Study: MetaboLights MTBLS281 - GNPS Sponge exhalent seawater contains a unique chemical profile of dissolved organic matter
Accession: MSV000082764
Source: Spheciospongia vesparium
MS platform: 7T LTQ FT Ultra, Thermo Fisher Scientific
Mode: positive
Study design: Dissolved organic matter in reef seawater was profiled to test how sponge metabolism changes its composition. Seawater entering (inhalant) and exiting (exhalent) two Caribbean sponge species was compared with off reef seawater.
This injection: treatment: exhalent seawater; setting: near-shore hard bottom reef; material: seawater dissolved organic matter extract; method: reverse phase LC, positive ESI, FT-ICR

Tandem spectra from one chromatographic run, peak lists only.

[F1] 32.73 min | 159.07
65.943:53 90.909:55 92.885:52 117.066:426 117.912:403 131.021:999 132.092:420 144.112:81

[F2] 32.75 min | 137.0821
81.973:85 84.094:47 94.963:271 95.943:999 97.029:313 110.086:469 111.033:352 119.953:215 120.940:294

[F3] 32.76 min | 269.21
128.995:79 141.152:54 165.108:83 200.094:78 201.112:89 211.139:97 212.123:243 213.119:999 215.032:75 223.021:69 225.833:127 227.165:77 228.125:184 237.250:48 241.152:474 251.127:152 251.977:175 253.114:150 254.314:52

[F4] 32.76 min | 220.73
72.968:231 91.039:65 111.100:411 111.995:141 123.053:178 135.024:170 137.081:265 138.030:424 149.130:51 151.116:425 158.165:75 159.103:68 159.978:115 165.155:199 166.183:81 167.059:75 173.974:206 177.016:357 178.028:388 179.171:521 180.109:392 190.076:61 191.163:195 192.248:408 193.078:618 202.143:401 202.966:999 204.180:144 205.132:193 206.945:78

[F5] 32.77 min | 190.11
95.033:92 97.007:66 107.928:118 120.904:130 130.078:61 131.080:41 134.093:180 136.069:82 143.983:112 148.055:699 149.062:975 150.060:999 159.942:44 162.077:602 163.081:840 171.966:235 173.069:913 175.163:97

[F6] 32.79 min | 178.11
94.955:58 106.947:71 107.934:93 110.044:45 122.017:174 132.016:71 133.169:41 136.052:999 137.034:620 145.909:47 149.930:627 150.941:399 160.031:131 160.946:659

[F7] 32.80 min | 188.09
99.914:116 119.962:48 126.088:80 129.969:54 131.957:193 134.056:48 135.009:88 142.107:209 143.004:125 145.039:43 146.030:360 146.974:517 147.890:491 159.022:417 159.967:320 161.138:999 169.841:313 170.805:46 173.144:368

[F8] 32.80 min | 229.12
83.949:16 94.983:61 102.996:51 110.935:42 112.988:32 123.104:53 129.116:73 143.015:38 150.954:53 161.131:38 167.218:17 167.996:45 168.947:124 170.954:38 173.096:48 175.025:91 182.938:87 184.005:27 185.072:73 186.093:64 186.894:256 187.993:263 189.018:76 200.243:44 200.994:309 201.846:203 209.024:22 211.111:205 212.165:95 229.121:999

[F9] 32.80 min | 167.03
96.970:56 124.033:52 124.991:95 136.958:68 139.115:81 148.997:999 150.097:121

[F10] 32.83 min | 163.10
91.089:62 94.984:220 107.127:402 109.131:139 109.936:89 117.061:108 118.936:96 120.023:58 120.964:999 122.001:609 123.053:147 134.123:57 134.937:980 135.901:940 144.960:268 146.039:547

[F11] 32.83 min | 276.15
111.121:42 150.125:103 176.191:94 184.959:87 191.233:113 192.108:250 196.921:114 205.129:47 215.856:245 219.215:67 220.174:168 222.942:230 232.005:113 234.168:228 235.217:74 248.081:827 249.258:164 250.165:144 258.176:999 259.178:369 261.167:254

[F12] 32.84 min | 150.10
81.991:87 108.125:131 108.991:814 110.058:999 121.042:128 122.035:562 123.052:446 132.033:123 133.152:405 134.986:122
